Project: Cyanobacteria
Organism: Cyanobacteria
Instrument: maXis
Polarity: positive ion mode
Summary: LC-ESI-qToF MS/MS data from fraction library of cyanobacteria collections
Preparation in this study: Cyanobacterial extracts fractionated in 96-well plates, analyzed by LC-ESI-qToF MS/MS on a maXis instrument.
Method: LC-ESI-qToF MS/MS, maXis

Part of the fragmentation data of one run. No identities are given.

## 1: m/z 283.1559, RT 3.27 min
large, over 30%:
203.104; 283.152
medium, 5 to 30%:
71.048; 95.086; 109.106; 126.901; 135.052; 149.058; 151.115; 152.992; 153.014; 162.976; 163.109; 204.109; 205.126; 207.136; 213.090; 214.100; 222.118; 224.136; 230.093; 233.121; 244.108; 250.193; 251.139; 255.297; 265.253; 281.140

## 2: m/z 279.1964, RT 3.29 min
large, over 30%:
203.105
medium, 5 to 30%:
130.098; 131.085; 133.146; 148.162; 162.976; 182.106; 203.021; 203.077; 204.103; 212.101; 220.096; 238.971; 253.735; 263.154; 269.079; 277.142; 277.210
small, up to 5%:
101.003; 122.058; 135.076; 143.087; 150.138; 202.774; 203.142; 210.992; 219.167; 259.162

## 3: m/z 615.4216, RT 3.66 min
large, over 30%:
309.172; 327.186; 345.190
medium, 5 to 30%:
151.149; 194.089; 217.089; 251.120; 254.233; 308.207; 309.670; 310.179; 311.220; 312.685; 316.172; 321.974; 326.165; 327.691; 328.191; 329.174; 330.169; 331.706; 427.911; 460.284; 471.301; 573.784; 597.405; 598.409; 613.323

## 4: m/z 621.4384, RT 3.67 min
large, over 30%:
315.191; 333.201
medium, 5 to 30%:
311.218; 316.197; 331.183; 334.204; 447.294
small, up to 5%:
313.189; 327.184; 332.197; 363.203; 470.282

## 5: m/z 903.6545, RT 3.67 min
large, over 30%:
309.174; 579.390; 597.401; 615.411
medium, 5 to 30%:
310.182; 327.184; 328.184; 345.191; 561.379; 562.374; 565.399; 580.398; 581.386; 584.393; 598.399; 616.414; 617.418; 619.400
small, up to 5%:
299.097; 346.191; 599.401; 600.409; 613.215; 618.406

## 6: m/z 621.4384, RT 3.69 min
large, over 30%:
315.190; 333.201
medium, 5 to 30%:
311.220; 331.186; 334.205; 565.421
small, up to 5%:
316.197; 317.201; 335.214; 618.292; 619.409

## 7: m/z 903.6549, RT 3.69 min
large, over 30%:
309.173; 327.185; 579.393; 597.401; 615.414; 616.416
medium, 5 to 30%:
310.176; 328.186; 333.199; 345.194; 346.201; 363.213; 561.385; 562.381; 580.395; 581.396; 598.403; 599.396; 615.555; 617.418
small, up to 5%:
287.185; 311.167; 311.227; 313.171; 314.186; 428.290; 598.881; 618.427

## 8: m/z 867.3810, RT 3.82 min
large, over 30%:
453.166; 454.170
medium, 5 to 30%:
437.188; 438.192; 455.169; 456.168
small, up to 5%:
453.250

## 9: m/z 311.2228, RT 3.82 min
large, over 30%:
311.219
medium, 5 to 30%:
111.081; 123.084; 132.012; 133.103; 143.106; 145.104; 146.122; 159.118; 164.153; 189.123; 207.134; 211.096; 223.166; 230.250; 231.170; 235.128; 239.183; 263.200; 266.191; 273.182; 274.080; 275.201; 291.194; 292.198; 293.206; 309.175; 309.204

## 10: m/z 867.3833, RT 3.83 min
large, over 30%:
453.166
medium, 5 to 30%:
454.170; 455.168

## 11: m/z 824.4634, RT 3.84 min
large, over 30%:
410.248; 411.254; 437.192; 438.195
medium, 5 to 30%:
136.971; 142.127; 164.099; 269.140; 270.141; 291.961; 356.023; 373.233; 407.282; 409.202; 412.314; 413.202; 413.261; 441.003; 467.180; 580.124; 581.925; 626.252; 649.265; 692.001; 709.974; 767.717; 799.369; 809.461

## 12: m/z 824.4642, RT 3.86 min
large, over 30%:
410.251; 437.193; 438.203
medium, 5 to 30%:
162.977; 165.018; 250.200; 269.134; 281.100; 290.880; 298.055; 318.825; 322.978; 364.446; 376.100; 411.186; 411.252; 411.315; 439.195; 479.180; 491.143; 543.146; 572.756; 581.932; 584.306; 611.188; 695.923; 702.960; 822.015

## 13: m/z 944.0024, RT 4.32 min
large, over 30%:
943.989
medium, 5 to 30%:
306.247; 330.185; 371.183; 372.868; 438.907; 457.010; 481.565; 493.217; 521.188; 531.149; 556.736; 560.443; 668.374; 679.264; 744.383; 763.393; 765.771; 775.350; 876.057; 880.062; 899.844; 901.749; 906.267

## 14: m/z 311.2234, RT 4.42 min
large, over 30%:
311.220
medium, 5 to 30%:
223.134; 291.196; 293.215; 294.213; 309.125; 309.195
small, up to 5%:
81.999; 107.084; 109.098; 121.097; 135.091; 143.089; 146.926; 151.112; 167.134; 173.136; 196.110; 197.054; 228.896; 247.199; 257.199; 263.205; 273.070; 281.287; 295.219; 299.741; 309.156

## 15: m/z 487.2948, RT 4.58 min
large, over 30%:
131.044; 136.095; 158.962; 164.084; 218.093; 251.113; 264.900; 302.902; 315.161; 317.213; 323.228; 352.121; 367.162; 379.364; 381.188; 387.254; 391.228; 398.953; 407.329; 411.178; 419.876; 429.209; 436.654; 439.240; 441.174; 445.179; 484.319; 484.798

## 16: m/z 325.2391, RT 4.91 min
large, over 30%:
325.234
medium, 5 to 30%:
101.007; 121.062; 135.114; 139.080; 155.111; 165.164; 166.973; 166.998; 172.030; 175.153; 185.029; 204.888; 236.118; 245.113; 245.145; 257.113; 261.046; 276.213; 277.216; 279.231; 280.916; 282.905; 285.280; 289.168; 309.160; 323.143; 323.216

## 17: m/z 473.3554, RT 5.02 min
large, over 30%:
304.216; 322.224; 322.727
medium, 5 to 30%:
165.162; 171.099; 189.109; 189.914; 235.140; 257.166; 289.213; 295.231; 295.719; 304.716; 305.213; 306.219; 308.169; 313.221; 315.214; 320.212; 323.228; 324.030; 325.234; 326.237; 327.720; 334.718; 389.250; 392.163; 431.223

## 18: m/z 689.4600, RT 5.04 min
large, over 30%:
387.204
medium, 5 to 30%:
309.174; 310.178; 325.235; 327.183; 345.190; 385.236; 388.206; 405.213; 406.223; 632.621
small, up to 5%:
385.187; 389.210; 600.282; 611.418; 632.127

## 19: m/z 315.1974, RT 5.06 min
large, over 30%:
315.193
medium, 5 to 30%:
91.054; 109.100; 114.998; 129.092; 145.101; 155.022; 166.130; 174.900; 177.091; 183.142; 233.094; 235.104; 241.120; 243.133; 253.088; 255.290; 257.192; 268.165; 273.122; 273.892; 291.166; 296.219; 296.736; 297.238; 297.725; 305.234; 313.175

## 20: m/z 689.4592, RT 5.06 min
large, over 30%:
387.206; 388.209
medium, 5 to 30%:
291.158; 292.166; 309.175; 310.177; 325.235; 327.184; 328.185; 345.194; 369.189; 405.215
small, up to 5%:
326.242; 385.192; 390.236; 391.196

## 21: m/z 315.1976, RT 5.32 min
large, over 30%:
315.194
medium, 5 to 30%:
106.090; 121.922; 125.098; 152.124; 158.961; 183.098; 187.078; 208.134; 214.916; 219.209; 225.129; 228.832; 235.131; 235.164; 238.937; 255.231; 272.153; 277.083; 294.025; 295.686; 296.230; 299.204; 313.118; 313.210

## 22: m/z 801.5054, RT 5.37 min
large, over 30%:
801.494
medium, 5 to 30%:
60.034; 150.087; 235.208; 251.941; 295.142; 301.187; 413.259; 528.140; 593.962; 624.008; 703.757; 789.183; 797.580
small, up to 5%:
293.213; 461.023; 539.174; 796.069

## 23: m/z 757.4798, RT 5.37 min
large, over 30%:
757.471
medium, 5 to 30%:
95.090; 151.078; 187.081; 249.184; 293.220; 294.216; 303.668; 331.003; 342.983; 343.134; 366.139; 371.168; 416.120; 489.226; 570.034; 582.278; 609.246; 631.252; 635.133; 668.231; 712.532; 751.568; 753.222; 753.536; 754.216; 754.555; 755.447

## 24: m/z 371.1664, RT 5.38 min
large, over 30%:
293.208
medium, 5 to 30%:
159.078; 165.095; 188.155; 220.939; 291.189; 294.212; 309.173; 334.230; 343.157; 371.164
small, up to 5%:
105.071; 138.022; 147.117; 173.055; 201.038; 217.198; 220.002; 240.876; 243.120; 258.282; 267.163; 269.219; 292.008; 293.111; 295.210; 301.183; 353.264

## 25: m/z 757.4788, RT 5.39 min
large, over 30%:
757.468
medium, 5 to 30%:
375.196; 467.279; 676.777; 679.945; 708.856
small, up to 5%:
189.021; 273.083; 329.051; 354.170; 365.180; 405.247; 439.120; 457.147; 473.027; 485.057; 485.268; 487.089; 540.779; 551.168; 564.172; 580.167; 586.329; 623.014; 631.067; 663.357; 716.373; 755.010

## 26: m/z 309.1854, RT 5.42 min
large, over 30%:
164.096; 290.201; 291.167; 299.205; 299.705
medium, 5 to 30%:
111.119; 137.028; 196.124; 207.071; 232.138; 235.135; 245.161; 249.117; 250.077; 253.172; 261.172; 279.138; 279.169; 281.176; 288.090; 290.265; 290.303; 290.707; 292.166; 294.209; 297.152; 300.210; 307.223

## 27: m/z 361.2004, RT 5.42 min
large, over 30%:
293.209
medium, 5 to 30%:
105.033; 131.087; 134.964; 163.074; 171.047; 187.035; 195.181; 233.158; 251.196; 281.110; 294.211; 295.218; 295.960; 296.213; 299.202; 316.169; 316.197; 317.150; 328.263; 345.205; 361.202
small, up to 5%:
305.179; 334.230; 359.177; 359.190; 359.229

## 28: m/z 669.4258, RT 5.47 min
large, over 30%:
669.420
small, up to 5%:
116.925; 207.219; 214.120; 243.120; 249.040; 271.152; 293.210; 294.213; 300.248; 310.178; 320.105; 385.228; 395.246; 396.251; 398.178; 399.181; 399.217; 400.192; 401.195; 402.205; 402.268; 403.241; 538.269; 649.458; 654.356; 666.459; 667.407

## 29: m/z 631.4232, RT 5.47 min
large, over 30%:
293.209; 361.197
medium, 5 to 30%:
294.211; 362.198

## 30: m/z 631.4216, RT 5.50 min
large, over 30%:
293.209; 361.197
medium, 5 to 30%:
294.211; 362.200

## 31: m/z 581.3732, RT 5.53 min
large, over 30%:
309.183; 581.365
medium, 5 to 30%:
310.185; 311.182
small, up to 5%:
199.092; 315.197

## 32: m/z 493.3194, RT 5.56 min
large, over 30%:
493.312
medium, 5 to 30%:
156.066; 223.098; 361.133; 491.306
small, up to 5%:
163.076; 170.093; 171.076; 198.966; 199.087; 207.205; 221.078; 255.167; 271.116; 288.933; 293.221; 294.210; 320.672; 344.034; 356.914; 381.187; 421.231; 435.686; 436.883; 452.258; 460.732; 483.371; 484.343

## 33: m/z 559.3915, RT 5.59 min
large, over 30%:
293.208
medium, 5 to 30%:
277.209; 294.216; 528.490
small, up to 5%:
177.113; 218.105; 233.190; 397.187; 484.764; 519.992

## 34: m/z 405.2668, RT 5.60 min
large, over 30%:
405.264
medium, 5 to 30%:
130.164; 171.060; 203.092; 280.146; 293.208; 388.226; 388.768; 388.893; 403.194
small, up to 5%:
133.089; 145.075; 183.082; 209.057; 215.030; 217.198; 268.296; 275.201; 281.180; 309.166; 357.163; 360.196; 403.158

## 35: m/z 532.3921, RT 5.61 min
large, over 30%:
189.166; 198.980; 233.109; 235.128; 261.117; 262.147; 263.134; 265.085; 266.132; 277.216; 292.165; 318.882; 343.993; 360.956; 397.175; 404.250; 433.943; 453.944; 457.291; 465.061; 471.072; 489.472; 498.843; 504.490; 511.033; 515.358; 516.354; 530.494

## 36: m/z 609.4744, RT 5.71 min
large, over 30%:
339.250; 340.253
medium, 5 to 30%:
140.120; 151.110; 173.078; 191.085; 277.176; 281.284; 289.091; 290.076; 292.206; 293.210; 295.159; 295.221; 310.136; 337.104; 340.209; 341.255; 342.264; 357.117; 385.174; 401.215; 453.740; 499.585; 519.141; 568.202; 585.341; 606.302

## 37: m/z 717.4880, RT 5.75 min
large, over 30%:
309.174; 401.219
medium, 5 to 30%:
184.080; 210.112; 242.153; 288.922; 313.168; 313.288; 327.184; 339.246; 345.194; 379.116; 383.205; 391.200; 392.031; 397.278; 399.286; 400.210; 400.278; 400.816; 402.224; 403.213; 403.244; 405.259; 625.371; 625.442; 642.140; 715.516

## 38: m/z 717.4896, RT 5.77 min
large, over 30%:
401.223
medium, 5 to 30%:
309.173; 327.183; 328.189; 339.250; 397.210; 399.212; 400.294; 402.224; 403.228; 419.230; 442.252; 625.434; 626.429
small, up to 5%:
149.059; 291.160; 309.019; 322.671; 327.295; 348.746; 371.160; 405.267; 450.199; 644.219; 696.122

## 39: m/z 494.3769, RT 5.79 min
large, over 30%:
336.241; 336.743
medium, 5 to 30%:
309.172; 309.225; 310.175; 313.718; 318.232; 327.194; 327.234; 327.737; 337.244; 338.241; 417.196; 418.200; 479.301
small, up to 5%:
173.105; 176.034; 177.163; 196.118; 288.925; 303.228; 309.723; 312.232; 313.222; 318.721; 318.818; 337.739; 354.654

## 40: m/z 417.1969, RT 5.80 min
large, over 30%:
339.249; 415.249
medium, 5 to 30%:
131.959; 131.991; 145.104; 180.998; 189.041; 211.140; 225.222; 229.119; 241.092; 251.158; 281.236; 299.232; 313.316; 324.135; 336.241; 340.253; 340.331; 349.214; 351.207; 353.183; 354.156; 355.006; 357.188; 362.034; 372.185; 397.762

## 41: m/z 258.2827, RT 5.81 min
large, over 30%:
256.300; 258.279
medium, 5 to 30%:
66.984; 113.059; 125.096; 133.038; 158.922; 160.119; 161.130; 162.804; 183.104; 189.161; 193.029; 197.068; 198.027; 200.105; 209.089; 217.119; 218.123; 218.908; 223.133; 226.128; 231.135; 236.244; 238.129; 239.987; 246.081; 256.268

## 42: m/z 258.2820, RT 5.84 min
large, over 30%:
258.280
medium, 5 to 30%:
73.041; 119.086; 156.075; 161.135; 179.974; 187.119; 189.163; 190.986; 195.996; 202.086; 206.067; 207.170; 211.036; 217.123; 218.123; 230.244; 232.090; 240.274; 256.236; 256.265; 256.298
small, up to 5%:
107.084; 111.086; 132.960; 136.116; 204.982; 221.937

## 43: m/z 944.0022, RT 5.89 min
large, over 30%:
943.989
medium, 5 to 30%:
147.040; 184.072; 241.102; 301.177; 329.651; 355.224; 361.243; 468.971; 483.818; 489.134; 546.808; 558.345; 561.189; 575.345; 592.320; 613.454; 621.396; 647.218; 712.236; 730.812; 736.926; 820.393; 820.861; 896.118; 898.700; 913.719; 925.452

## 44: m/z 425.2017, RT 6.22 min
large, over 30%:
327.227; 425.199
medium, 5 to 30%:
223.135; 263.160; 288.921; 303.193; 304.191; 328.229; 345.240
small, up to 5%:
104.961; 134.959; 176.158; 224.136; 227.165; 247.159; 319.198; 327.144; 343.232; 344.225; 344.802; 346.235; 349.208; 361.240; 374.246; 377.274; 385.189; 393.242; 423.211

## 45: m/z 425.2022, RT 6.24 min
large, over 30%:
425.197
medium, 5 to 30%:
223.134; 263.163; 327.230; 328.238; 343.226; 345.238; 346.242; 361.238; 362.233
small, up to 5%:
219.911; 224.130; 231.090; 233.198; 241.111; 241.169; 303.192; 306.327; 312.211; 315.235; 323.662; 325.213; 329.239; 344.213; 355.021; 386.057; 404.122; 408.324

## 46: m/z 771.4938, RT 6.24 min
large, over 30%:
771.484
medium, 5 to 30%:
362.928; 365.131; 372.262; 505.336; 560.246; 685.374
small, up to 5%:
171.073; 226.952; 227.963; 337.045; 339.281; 339.930; 347.253; 367.222; 405.171; 424.907; 425.189; 467.313; 485.557; 490.834; 495.183; 595.040; 637.850; 690.850; 695.125; 709.264; 769.278

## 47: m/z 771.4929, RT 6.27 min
large, over 30%:
771.484
medium, 5 to 30%:
767.425
small, up to 5%:
200.102; 226.952; 271.963; 277.129; 301.152; 362.925; 366.145; 375.247; 425.197; 437.196; 437.283; 450.892; 481.151; 493.280; 505.153; 559.107; 570.786; 571.851; 575.169; 636.855; 660.669; 683.843; 714.425; 723.037; 769.417; 769.466

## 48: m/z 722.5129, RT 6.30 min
large, over 30%:
105.074; 107.963; 167.109; 171.123; 201.089; 247.202; 288.939; 291.223; 305.183; 333.198; 345.245; 375.224; 425.197; 444.194; 475.393; 573.247; 599.963; 682.308; 722.510
medium, 5 to 30%:
135.046; 161.135; 174.030; 241.077; 282.139; 426.205; 451.357; 646.864; 719.376

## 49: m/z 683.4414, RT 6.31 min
large, over 30%:
683.433
small, up to 5%:
147.081; 227.093; 245.232; 251.123; 253.139; 292.243; 329.286; 345.194; 347.161; 349.177; 359.868; 389.856; 392.201; 394.297; 401.247; 463.137; 466.827; 474.235; 481.322; 506.809; 529.225; 544.242; 564.957; 569.232; 597.310; 643.078; 662.432

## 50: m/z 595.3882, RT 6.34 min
large, over 30%:
595.380
medium, 5 to 30%:
509.270
small, up to 5%:
52.011; 90.001; 104.119; 142.945; 157.096; 171.063; 186.081; 226.949; 243.122; 244.124; 271.143; 300.866; 316.196; 319.181; 319.227; 341.198; 343.223; 372.688; 464.774; 469.232; 475.224; 520.339; 525.290; 551.112; 592.373; 592.434

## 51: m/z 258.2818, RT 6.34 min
large, over 30%:
258.280
medium, 5 to 30%:
111.117; 136.934; 143.993; 155.112; 197.035; 200.987; 207.125; 207.171; 213.146; 215.024; 215.930; 215.988; 220.221; 236.945; 256.265; 256.301
